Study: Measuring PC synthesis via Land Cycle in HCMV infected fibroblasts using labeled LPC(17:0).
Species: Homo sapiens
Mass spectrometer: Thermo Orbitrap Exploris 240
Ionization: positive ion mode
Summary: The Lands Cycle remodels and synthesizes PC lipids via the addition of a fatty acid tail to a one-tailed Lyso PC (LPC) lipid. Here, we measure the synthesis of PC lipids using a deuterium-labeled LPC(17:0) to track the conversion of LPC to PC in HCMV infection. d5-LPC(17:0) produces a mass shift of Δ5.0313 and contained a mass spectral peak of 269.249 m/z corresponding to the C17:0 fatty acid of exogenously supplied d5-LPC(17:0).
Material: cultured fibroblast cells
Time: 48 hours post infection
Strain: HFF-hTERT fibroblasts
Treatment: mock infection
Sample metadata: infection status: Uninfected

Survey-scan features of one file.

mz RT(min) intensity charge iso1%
671.5736 12.01 1.5e6 1 53
874.7857 12.05 6.8e6 1 63
958.8793 12.05 5.0e6 1 72
836.7702 12.05 1.8e6 1 62
879.7411 12.05 1.7e6 1 59
920.8638 12.05 1.6e6 1 64
944.8637 12.05 1.2e6 1 71
900.8013 12.14 6.6e6 1 61
984.8949 12.14 4.2e6 1 74
862.7859 12.14 3.3e6 1 69
946.8794 12.14 2.4e6 1 65
905.7566 12.14 1.7e6 1 59
970.8793 12.14 1.1e6 1 69
867.7413 12.14 8.9e5 1 58
824.7702 12.19 2.1e6 1 58
908.8640 12.19 1.8e6 1 60
972.8947 12.22 1.4e6 1 77
888.8014 12.23 1.6e6 1 71
850.7858 12.26 5.9e6 1 63
934.8794 12.26 3.6e6 1 68
855.7413 12.26 1.5e6 1 55
647.5737 12.28 2.0e6 1 49
726.7124 12.28 8.1e5 1 61
881.7567 12.34 2.2e6 1 66
876.8014 12.35 1.2e7 1 63
960.8950 12.35 6.0e6 1 69
369.3516 12.36 6.6e6 1 30
668.6340 12.36 5.6e6 1 47
673.5892 12.36 4.9e6 1 50
752.7279 12.36 4.5e6 1 59
1324.1895 12.36 1.4e6 1 99
946.8793 12.36 1.3e6 1 70
1319.2340 12.36 1.2e6 1 95
738.7121 12.38 9.5e5 1 47
922.8795 12.39 7.8e5 1 76
838.7858 12.40 1.4e6 1 63
902.8169 12.44 8.7e6 1 63
986.9106 12.44 5.9e6 1 69
907.7722 12.44 2.1e6 1 59
972.8950 12.44 1.3e6 1 77
948.8950 12.47 2.2e6 1 63
864.8015 12.48 3.1e6 1 61
869.7568 12.48 7.7e5 1 67
974.9106 12.54 1.5e6 1 69
890.8171 12.55 2.0e6 1 62
852.8016 12.61 4.4e6 1 59
936.8952 12.61 3.6e6 1 68
857.7570 12.61 1.1e6 1 58
878.8171 12.68 4.6e6 1 61
962.9108 12.68 3.8e6 1 71
948.8952 12.68 8.0e5 1 67
883.7726 12.69 1.1e6 1 63
904.8327 12.77 3.8e6 1 62
988.9263 12.77 3.1e6 1 70
909.7879 12.77 8.7e5 1 66
675.6051 12.77 8.4e5 1 53
866.8173 12.81 2.8e6 1 63
950.9108 12.81 2.4e6 1 64
871.7729 12.81 7.7e5 1 71
930.8485 12.85 7.4e5 1 67
880.8329 13.02 1.9e6 1 60
964.9265 13.03 1.9e6 1 66
906.8484 13.09 8.6e5 1 66
992.9578 13.40 2.0e6 1 68
908.8641 13.40 1.9e6 1 62
594.1607 13.52 9.4e5 - -
399.1779 17.52 2.1e6 - -
441.2248 17.53 1.1e6 - -
394.2225 17.83 1.1e6 1 25
376.2119 17.83 8.9e5 - -
358.2013 18.09 7.9e5 1 25
492.4047 19.86 2.9e6 1 31
256.2634 27.01 7.5e6 1 16
284.2947 27.23 6.7e6 1 21
391.2844 27.48 8.1e6 1 26
492.4047 27.48 5.8e6 1 30
478.3891 27.48 1.0e6 1 33
413.2663 27.49 3.2e6 1 29
338.3418 27.62 3.2e6 1 24
